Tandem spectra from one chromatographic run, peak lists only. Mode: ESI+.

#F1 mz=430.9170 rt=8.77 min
peak_mz  Intensity
97.9689  18
158.9628  100
162.9503  28
267.1738  20
278.9200  18
284.8778  16
289.0990  19
300.8844  19
311.3001  20
319.1995  18
321.1973  19
339.2231  42
358.2397  18
359.2613  17
369.2087  18
371.1922  18
383.2830  25
384.8392  20
398.2518  19
405.1644  16
417.2308  20
429.3134  17

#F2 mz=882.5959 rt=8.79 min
peak_mz  Intensity
184.0760  23
204.0871  12
272.0363  13
283.0185  14
396.3596  13
429.2557  14
430.9108  10
477.1575  10
490.2314  11
545.8690  12
623.2681  11
689.2662  11
689.7627  10
701.5259  14
706.7435  13
742.7396  15
814.5551  12
816.5887  18
817.5779  10
830.5935  12
880.6647  12
882.6011  100

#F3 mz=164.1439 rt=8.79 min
peak_mz  Intensity
106.0684  36
115.0523  17
119.0702  32
120.0823  31
130.1240  3
131.0793  26
133.0783  24
134.0959  100
135.1039  66
136.1099  23
137.1101  31
146.0966  33
149.1146  66
150.0951  30
164.1415  92

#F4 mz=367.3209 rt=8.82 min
peak_mz  Intensity
97.0688  56
102.0890  48
109.1028  41
127.0032  37
153.1338  34
158.9686  28
179.0636  30
235.0900  29
267.2649  25
294.1322  47
300.8878  37
309.1917  37
316.9172  27
320.2350  29
323.2255  100
341.2356  95
342.2454  31
343.1574  32
345.2305  34
359.2535  46
360.2481  30
365.2195  49

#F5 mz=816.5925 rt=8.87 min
peak_mz  Intensity
107.0524  5
125.0015  5
137.0542  4
184.0752  100
185.0763  13
186.0721  5
204.0928  4
208.0004  4
307.2978  4
363.2520  4
371.1640  4
531.1643  5
629.5792  5
633.5258  10
749.4805  5
757.5187  14
758.5196  13
759.5212  14
760.5397  7
808.6352  4
813.5926  7
816.5949  24

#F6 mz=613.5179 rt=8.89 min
peak_mz  Intensity
135.0023  12
138.0532  16
198.0845  12
203.9677  13
216.9323  12
227.0851  12
256.2661  11
265.2871  14
269.1651  17
282.2738  12
293.1705  12
326.9044  13
329.2450  100
330.2489  35
332.1718  15
341.3165  16
394.8553  13
413.2848  14
447.2534  11
460.8404  14
522.5166  12
577.3765  12

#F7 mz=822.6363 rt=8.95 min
peak_mz  Intensity
146.9807  19
184.0740  100
185.0774  18
200.9518  11
341.1989  9
379.9084  9
389.3028  9
395.1362  16
423.3058  11
467.2411  11
549.4879  9
617.2558  12
686.7292  9
697.4677  14
750.6633  9
754.5285  20
756.5553  10
763.5779  15
819.5628  10
819.6182  14
820.6232  18
822.6387  24

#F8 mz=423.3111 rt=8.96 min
peak_mz  Intensity
109.0987  62
124.9982  82
134.9976  65
140.1399  95
152.9762  91
178.9970  86
184.0729  72
194.9958  83
197.0215  80
214.2439  74
222.9105  88
228.2683  100
240.9137  69
241.9224  83
244.8908  63
300.8809  85
324.2434  69
331.2222  77
336.2942  66
342.8551  78
385.1945  72
418.1908  65

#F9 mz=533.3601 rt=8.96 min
peak_mz  Intensity
126.0585  63
138.0550  77
145.0472  54
168.0628  51
169.0684  55
186.0787  42
200.9462  44
204.0904  44
242.1144  47
243.9324  48
260.9548  53
262.9245  45
262.9777  48
264.2726  100
265.0473  44
329.2511  46
330.9153  47
347.2581  42
395.2074  43
495.2987  69
520.5098  45
521.5272  54

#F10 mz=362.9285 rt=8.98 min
peak_mz  Intensity
90.9734  14
158.9652  100
207.1091  22
226.9523  46
227.9509  17
228.8189  7
229.0779  8
240.0532  26
243.9262  13
250.0817  12
261.9460  21
268.2679  20
278.9068  12
285.2139  14
300.8869  23
302.9004  20
303.2260  16
360.7226  17
361.1801  33
361.2104  14
361.2444  15

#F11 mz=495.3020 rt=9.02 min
peak_mz  Intensity
104.0123  3
158.9651  25
162.0978  16
171.7860  23
184.0729  15
226.9576  22
246.9381  22
252.2359  24
295.9954  4
311.9097  16
312.2613  18
313.2820  29
342.8551  12
382.3653  39
385.1906  26
424.8510  20
441.2256  12
489.0380  11
493.3208  18
493.4667  17
495.3033  100

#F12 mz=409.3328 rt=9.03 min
peak_mz  Intensity
134.9375  5
135.1202  38
136.1284  58
141.9788  42
142.9361  43
149.0121  38
181.0210  31
184.0759  49
230.9281  33
251.1624  38
258.2356  25
264.2701  100
265.0311  43
265.2751  55
295.1947  39
312.8876  38
321.2116  41
331.0954  49
331.2222  20
337.1926  40
339.2202  30
407.1578  34

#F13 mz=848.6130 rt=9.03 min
peak_mz  Intensity
184.0751  89
185.0754  24
226.9568  47
227.9630  24
250.2514  47
265.2742  58
266.9657  23
488.4983  24
489.4913  25
506.4943  100
507.5002  53
565.2322  28
565.2879  24
647.2137  24
666.7711  24
776.5931  24
780.5717  24
782.5720  32
782.6081  47
785.5424  35
790.5566  37
830.6062  45

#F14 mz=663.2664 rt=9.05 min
peak_mz  Intensity
193.0443  7
226.9562  8
271.2130  8
277.1545  7
279.1187  7
336.1889  13
453.1568  8
509.1933  10
565.2593  10
565.3079  8
566.2567  13
621.3134  100
622.3171  20
623.3132  11
624.3069  7
643.3038  12
644.2753  7
644.3123  8
649.2912  9
660.2887  8
661.2812  9
661.4511  8

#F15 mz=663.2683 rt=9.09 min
peak_mz  Intensity
275.1669  31
321.2045  42
326.2786  33
368.8684  29
414.8358  29
458.8431  30
509.1873  31
518.2630  35
526.8250  47
565.2473  49
599.3987  53
615.3981  30
621.3134  100
622.2896  31
622.3015  30
644.2855  47
659.3046  35
661.0637  35
661.3452  38
661.3912  30
661.4813  60
663.2765  32

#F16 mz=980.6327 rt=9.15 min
peak_mz  Intensity
227.9587  22
284.9014  19
310.9228  20
360.3418  19
643.2938  100
643.4219  21
644.2989  29
646.6417  25
703.7257  25
706.7171  21
708.8138  25
723.2082  29
780.5541  21
781.2755  31
796.5526  21
810.6108  21
838.6775  21
842.5693  19
845.7238  20
849.3740  23
976.5767  19
976.9561  21

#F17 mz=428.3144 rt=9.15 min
peak_mz  Intensity
144.9346  24
158.9657  100
225.1130  25
226.9521  32
296.8966  30
305.2220  24
308.2021  28
308.3069  3
310.3090  25
339.2222  19
353.1239  22
371.2421  20
384.3396  30
385.1867  17
426.3701  20

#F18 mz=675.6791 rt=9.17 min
peak_mz  Intensity
145.0281  31
158.9658  37
184.0755  100
200.9539  31
201.9631  34
226.9545  74
247.2572  34
264.2687  57
265.2742  31
265.9609  49
266.9039  34
268.9562  34
328.8540  39
335.1819  34
336.1920  32
337.1212  44
338.3372  35
355.1575  38
362.9258  33
404.9001  32
472.9066  29
631.3231  32

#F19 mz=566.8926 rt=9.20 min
peak_mz  Intensity
104.1040  15
137.1357  12
158.9657  35
200.9547  14
221.1502  14
226.9544  100
227.9587  14
228.9621  14
256.0750  12
283.9146  14
300.8794  12
303.2399  14
309.1636  12
362.9316  15
390.8542  23
392.8489  13
425.2202  13
430.8571  12
456.3398  13
520.8351  13
533.5613  12
563.3978  16

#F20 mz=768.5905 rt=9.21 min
peak_mz  Intensity
158.9619  7
164.0106  16
184.0744  100
185.0760  8
226.9534  14
336.2029  5
362.9345  11
363.3051  5
406.3069  5
430.9216  5
625.5109  7
628.5383  7
706.4983  5
707.5068  6
708.5040  6
709.5134  12
709.5576  6
710.5223  8
711.5373  8
724.5125  7
766.5565  15
768.5956  10

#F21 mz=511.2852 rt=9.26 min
peak_mz  Intensity
111.1097  13
142.9387  100
158.9646  16
209.0786  22
240.9112  14
254.2831  15
255.2890  21
282.3152  32
323.1155  14
344.8738  15
366.4147  15
382.8350  14
386.8329  16
398.8517  14
404.8080  14
449.7781  15
453.4789  15
465.8011  21
473.2703  13
492.5611  34
493.5500  15
509.3252  39

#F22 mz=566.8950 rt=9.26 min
peak_mz  Intensity
90.9753  19
109.0987  19
123.1195  20
125.1239  15
140.9610  16
158.9134  25
158.9645  41
165.1272  14
177.9415  18
179.1115  19
184.0729  20
193.0830  20
205.1233  21
226.9537  100
227.9557  16
228.9574  16
267.2844  15
294.9452  19
363.1989  17
407.2141  15
455.2309  17
497.2672  16

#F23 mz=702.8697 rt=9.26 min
peak_mz  Intensity
149.1311  15
158.9582  15
184.0770  38
200.9518  40
217.0819  23
226.9534  100
281.2749  18
294.9501  23
321.1260  15
337.2680  16
339.2909  17
362.9270  42
430.9320  18
459.3890  19
480.8206  16
502.4976  18
546.8133  15
563.5614  21
568.8196  20
590.6942  15
643.4774  15
700.3351  16

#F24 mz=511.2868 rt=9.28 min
peak_mz  Intensity
123.1151  20
132.1089  20
140.9586  20
142.9409  100
177.0929  22
183.0644  16
219.1010  20
258.2949  26
276.9393  22
282.3173  55
288.8824  16
342.1848  15
375.1984  18
376.0739  16
389.2204  16
393.1606  20
404.7959  19
422.4505  17
427.2952  17
492.5608  22
509.4882  14
509.5556  16

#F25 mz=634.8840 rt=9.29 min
peak_mz  Intensity
142.9397  9
157.1046  14
158.9617  30
189.0692  8
226.9543  100
227.0131  8
228.9634  9
235.1449  14
277.1513  8
278.1030  11
294.9363  14
305.2429  10
362.9183  10
389.1890  8
421.2038  8
435.9034  13
458.8448  11
495.4449  10
497.4625  12
505.3011  12
545.3994  8
631.4081  10

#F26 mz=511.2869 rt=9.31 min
peak_mz  Intensity
142.9388  100
144.9274  24
158.9660  17
181.0799  22
220.8987  18
226.9502  19
235.1236  29
241.9998  25
279.1661  31
280.9045  19
282.3139  23
310.1758  19
323.1155  22
341.2944  19
360.8662  21
391.8634  27
465.2515  24
465.3416  21
469.1014  18
492.5571  24
493.5684  39
509.3490  22

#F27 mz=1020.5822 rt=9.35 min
peak_mz  Intensity
401.1962  6
404.9201  7
481.4580  9
614.4258  8
767.5186  8
768.5775  8
780.7972  9
818.5667  7
845.3302  11
850.6620  7
884.6176  100
885.6207  39
886.6138  15
887.6206  10
906.5674  7
908.6899  7
946.6641  8
948.6246  8
961.2568  9
971.5207  7
975.5756  7
1000.6805  8

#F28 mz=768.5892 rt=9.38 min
peak_mz  Intensity
158.9644  11
184.0749  100
185.0777  11
226.9527  16
294.9351  6
353.2136  6
362.9295  12
408.0056  6
563.5472  6
583.5138  6
630.5483  6
639.4627  8
660.5163  6
697.5334  12
698.5267  7
707.5060  11
709.5089  8
710.5183  7
711.5326  6
766.4824  6
766.5679  7
768.5917  21

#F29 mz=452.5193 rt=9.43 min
peak_mz  Intensity
98.9761  19
184.0756  11
194.1880  14
200.9547  11
214.2527  10
228.2653  8
286.3207  4
300.8982  15
301.1295  5
306.8549  4
320.1317  16
323.1084  5
385.1828  11
393.2238  9
407.6881  6
407.8167  13
408.4560  8
413.2726  12
441.9324  11
449.7148  13
452.5240  100

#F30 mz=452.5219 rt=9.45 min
peak_mz  Intensity
159.0012  8
162.9427  9
201.0111  9
215.2589  15
217.1024  6
256.3060  10
257.2675  8
277.1414  7
279.1528  6
280.6978  6
296.7012  8
301.1530  8
322.8687  6
371.1692  6
372.1975  5
381.2673  6
385.1867  6
392.2574  7
409.3293  9
413.2686  8
435.3177  8
452.5247  100

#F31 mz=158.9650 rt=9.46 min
peak_mz  Intensity
115.0587  44
121.0941  60
131.0633  49
142.0690  23
144.0877  56
145.0767  100
146.0841  40

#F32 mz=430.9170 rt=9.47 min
peak_mz  Intensity
158.9654  100
161.1238  10
193.0857  23
197.0830  16
205.1262  16
226.9592  16
243.1312  19
300.8864  24
309.2827  21
311.2892  19
312.3105  14
313.2292  15
317.1263  18
322.8687  20
340.8534  14
365.1358  11
367.2648  14
376.2052  22
384.8353  23
387.2558  14
390.8437  18
429.3365  23

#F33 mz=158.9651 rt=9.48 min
peak_mz  Intensity
102.9737  70
118.0660  44
131.0565  23
136.0750  49
143.0718  39
145.0768  100
146.0877  70

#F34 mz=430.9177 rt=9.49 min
peak_mz  Intensity
158.9641  100
159.0815  5
159.9739  28
170.9627  9
226.9558  9
271.1180  10
301.9002  12
311.3015  26
364.8659  17
365.1472  9
369.2890  11
393.1212  12
405.3287  19
429.2088  11
429.3341  6

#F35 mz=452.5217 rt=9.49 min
peak_mz  Intensity
109.1028  10
123.0423  6
140.9539  6
153.0501  8
158.9937  5
214.2527  7
228.2803  6
237.1880  6
242.2785  6
256.3139  7
280.1212  6
284.2836  6
300.3564  6
302.1215  5
303.8814  9
329.8689  6
332.1392  6
365.1282  6
383.2867  11
409.3011  6
450.2552  5
452.5195  100

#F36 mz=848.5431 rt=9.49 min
peak_mz  Intensity
158.9660  20
184.0719  38
197.9780  33
200.9603  17
271.1114  20
362.9334  20
474.4010  16
598.8141  18
639.4702  17
670.8423  19
697.5263  29
709.5823  18
710.5369  16
741.7474  22
761.4491  21
780.5620  100
781.5688  57
782.5588  26
782.6223  18
783.5613  23
789.5831  34
792.5976  31

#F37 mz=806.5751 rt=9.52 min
peak_mz  Intensity
146.9826  80
164.0114  25
184.0752  34
185.0881  27
207.9973  29
226.9530  45
316.6657  29
336.9385  36
361.2747  24
388.8475  24
440.5403  25
623.5088  41
663.5477  25
747.4890  27
748.5054  34
748.5240  42
749.5091  25
750.5302  26
750.5815  26
780.5603  30
803.5723  26
806.5673  100

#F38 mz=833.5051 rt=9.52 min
peak_mz  Intensity
184.0760  76
185.0787  26
207.9997  31
226.9603  28
233.2262  31
343.9025  27
447.2703  28
474.3576  29
624.8640  28
638.4637  56
640.4725  27
651.5549  27
697.5326  100
698.5231  48
699.5425  35
724.2629  27
747.4930  27
747.5020  41
766.6476  25
768.5967  43
773.5347  29
776.6125  44

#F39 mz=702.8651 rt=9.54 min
peak_mz  Intensity
121.1072  13
158.9649  27
183.0914  14
184.0721  35
226.9536  100
228.9574  11
294.9442  13
309.2932  12
339.2952  19
340.2966  21
341.3128  11
362.9329  17
364.2602  21
385.2453  15
560.8687  11
561.5428  12
563.5585  18
580.7864  11
588.4229  13
640.4738  17
663.8297  11
698.5140  11

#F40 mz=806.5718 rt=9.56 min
peak_mz  Intensity
184.0727  43
185.0787  27
248.8307  28
270.2274  23
332.0159  22
336.9259  23
361.2703  29
421.8903  24
445.3572  22
549.3619  23
599.4913  24
603.5425  29
607.5634  22
614.8255  22
623.5003  31
681.4838  37
719.7975  26
747.4953  79
748.5024  40
749.3062  25
749.5093  34
806.5750  100

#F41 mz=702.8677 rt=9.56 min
peak_mz  Intensity
123.1151  14
146.9807  13
149.1282  13
158.9637  24
174.9357  12
184.0690  12
222.2289  12
226.9535  100
269.1357  11
276.9393  17
285.3013  12
294.9397  12
339.2925  51
346.8466  12
354.2767  15
362.9254  35
430.9149  19
561.5269  16
590.8247  12
640.4709  12
641.4899  13
646.3532  13

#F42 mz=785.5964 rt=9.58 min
peak_mz  Intensity
124.9999  6
146.9843  5
184.0749  100
185.0770  15
226.9542  5
227.9617  4
242.9274  5
249.1541  4
265.1348  3
338.2814  3
362.8500  3
362.9272  4
379.9162  6
582.7929  4
603.5342  3
697.5306  6
723.4820  4
729.4874  5
781.5518  4
782.5641  6
783.5877  4
785.5873  13

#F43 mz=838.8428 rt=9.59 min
peak_mz  Intensity
158.9635  34
184.0740  47
208.0008  37
226.9528  100
294.9449  37
337.0318  28
362.9252  91
430.9148  72
446.9210  28
498.8982  32
516.8278  25
541.9099  27
567.8897  28
632.1135  27
699.5688  37
715.2981  28
752.7859  45
768.5854  62
772.5165  26
777.5912  25
835.4389  26
835.6473  30

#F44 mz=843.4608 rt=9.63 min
peak_mz  Intensity
166.0850  11
184.0728  23
211.9981  11
227.2321  10
227.9557  10
341.3055  13
438.8710  11
455.3116  11
458.3147  14
503.1575  35
504.1726  17
553.2825  12
611.7796  16
614.7860  11
656.5837  11
690.7614  11
703.8472  11
773.5291  11
780.5460  10
784.5721  12
785.5556  11
843.4636  100

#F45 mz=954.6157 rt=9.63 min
peak_mz  Intensity
174.0288  24
176.0642  31
530.4581  28
624.8740  30
634.8885  24
660.7567  25
685.7804  24
697.5252  32
730.8174  24
734.8850  26
770.8579  25
782.6613  27
806.7969  24
815.7874  24
816.5891  24
823.6335  23
848.5795  22
860.9321  23
865.2588  28
886.6284  100
887.6263  64
908.6059  29

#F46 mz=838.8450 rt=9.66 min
peak_mz  Intensity
184.0753  72
226.9546  100
294.9408  44
295.9543  31
362.9282  57
413.2726  25
430.9136  52
445.9244  21
498.9002  34
548.8815  28
567.0127  21
630.7133  27
632.5489  23
638.8060  25
670.8165  23
691.2322  32
697.5273  31
706.7912  25
713.7660  23
715.4471  23
768.5817  49
835.6644  40

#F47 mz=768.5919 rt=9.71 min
peak_mz  Intensity
146.9820  10
164.0113  10
184.0746  100
185.0722  7
226.9536  16
237.1481  7
294.9465  13
362.9270  12
389.3113  8
550.8136  6
583.5138  6
597.4917  10
627.7977  9
639.4534  7
697.5289  12
707.4960  7
709.5129  11
710.5247  6
711.5430  6
766.5755  15
768.5835  8
768.6014  12

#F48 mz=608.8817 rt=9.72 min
peak_mz  Intensity
158.9634  35
197.9724  23
200.9534  100
203.9961  19
226.9525  46
240.9267  22
265.9618  32
266.9689  27
268.9725  20
271.0426  26
307.1548  21
320.8693  21
336.9314  34
437.3672  24
443.2974  26
450.4579  19
605.4476  20
606.1464  22
606.4209  21
606.7010  22
607.3223  21
607.3796  29

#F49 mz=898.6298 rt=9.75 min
peak_mz  Intensity
134.0213  18
226.9516  48
229.1592  24
404.9521  27
420.8795  25
466.5359  26
467.5294  20
467.5724  19
474.9430  19
512.0070  24
515.8735  19
519.4462  18
560.8357  25
639.4651  20
644.1490  19
658.7631  28
686.1922  21
769.8029  30
807.5659  22
813.5380  23
822.6400  19
898.6292  100

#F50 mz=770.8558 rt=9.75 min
peak_mz  Intensity
158.9648  7
164.0075  5
183.0806  6
184.0748  100
185.0790  14
186.0846  9
186.1296  7
226.9516  27
362.9289  31
363.9313  6
385.2688  5
430.9148  17
440.2313  7
559.8228  6
566.9131  6
627.5562  6
651.2502  7
709.5187  14
710.5199  8
712.5513  7
731.5006  14
768.5838  24

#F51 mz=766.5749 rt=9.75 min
peak_mz  Intensity
184.0746  100
185.0819  6
186.0792  6
226.9514  10
289.1125  6
294.9346  6
336.9186  6
362.9492  9
389.3059  12
481.3488  6
514.4597  7
542.7719  6
574.5107  7
605.0298  6
633.9362  6
638.4519  7
639.4551  6
697.5173  7
698.5439  8
709.5101  16
723.4972  6
766.5743  9

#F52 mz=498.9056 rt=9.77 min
peak_mz  Intensity
90.9744  15
128.1406  17
130.0718  16
135.0023  12
145.1839  10
156.1358  15
158.9661  100
162.9478  11
226.9535  55
227.9546  17
253.1154  18
322.8580  14
323.1335  11
325.0323  12
362.8576  11
455.3042  18
459.2440  19
466.5359  12
496.4332  11
496.4776  11
496.5422  30
497.2957  27

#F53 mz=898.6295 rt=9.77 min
peak_mz  Intensity
135.1017  28
226.9592  55
244.9562  25
310.9053  28
355.0713  24
362.9323  25
382.3095  24
422.8842  24
466.5326  30
605.9064  24
625.8644  23
635.8467  23
677.9384  24
697.5339  91
776.7595  26
788.5686  23
807.8035  31
829.6589  24
839.5826  26
864.7496  28
895.6227  31
898.6301  100

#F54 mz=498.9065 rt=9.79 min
peak_mz  Intensity
135.1040  15
158.9650  100
160.9672  10
161.0152  13
162.1232  12
172.1201  14
181.0853  14
182.9810  11
189.0775  10
216.1299  16
226.9539  88
246.9006  9
254.2883  15
291.1634  10
298.9164  8
340.8811  9
348.1451  9
366.4224  12
430.8488  10
480.5589  14
496.5366  16
496.5738  17

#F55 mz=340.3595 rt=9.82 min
peak_mz  Intensity
102.0870  18
111.0782  24
116.1050  24
117.0742  39
121.1007  34
135.0046  25
158.9585  26
186.1905  35
203.0818  18
214.2323  32
242.2383  25
256.2566  37
285.3080  19
292.0947  25
338.1691  23
338.3008  19
340.3626  100

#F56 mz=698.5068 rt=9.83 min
peak_mz  Intensity
119.0863  35
129.0547  8
211.2048  8
226.9544  34
252.2690  12
264.2688  100
265.2716  12
266.2865  8
282.2789  20
339.2930  38
362.9313  11
402.2493  8
502.5037  8
503.5012  12
505.5266  9
514.4617  10
520.5139  18
521.5138  11
561.5330  11
638.4541  17
682.5702  16
683.5634  18

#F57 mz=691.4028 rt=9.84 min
peak_mz  Intensity
158.9108  13
158.9660  15
173.1242  12
184.0675  11
197.9780  14
226.9530  29
246.9100  11
256.9612  12
265.9717  11
272.9167  11
283.9549  14
286.0446  16
294.9369  11
329.2728  13
336.9212  11
337.1524  11
450.1750  11
466.5449  20
467.5423  11
531.4900  14
689.5178  13
691.4000  100

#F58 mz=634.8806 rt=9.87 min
peak_mz  Intensity
158.9675  15
159.9688  5
160.9823  6
175.0253  9
185.0760  5
217.0848  7
226.9528  100
227.9677  7
261.1413  6
298.0190  5
346.1834  6
355.1688  6
361.2066  5
361.2671  6
362.9318  17
363.9336  7
365.8892  5
498.3018  6
549.3945  5
565.3978  5
566.1126  6
623.5265  6

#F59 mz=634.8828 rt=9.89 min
peak_mz  Intensity
150.1244  7
158.9686  19
162.0548  8
165.0607  7
226.0486  9
226.9142  10
226.9532  100
227.9527  16
228.9674  8
268.0724  7
270.3189  12
294.9397  17
314.3397  10
325.2153  7
344.8591  7
362.9297  14
467.5681  7
501.4343  7
523.7825  7
526.7473  9
542.8879  8
609.8416  10

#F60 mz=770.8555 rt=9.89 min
peak_mz  Intensity
120.9706  9
146.9858  9
164.0140  11
184.0734  100
185.0855  11
226.9526  61
229.9673  9
294.9452  16
339.2789  9
345.2768  9
362.9290  47
363.9244  16
430.9159  13
434.2512  9
483.3333  11
524.2791  9
565.5480  14
709.5151  10
713.5401  9
725.5114  11
768.5223  9
768.5878  24

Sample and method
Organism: Homo sapiens
Mass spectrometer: maXis
Clinical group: cystic fibrosis
Extract: ethyl acetate then methanol
Material: sputum
Method: maXis qTOF, positive mode
Data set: 4y longitudinal
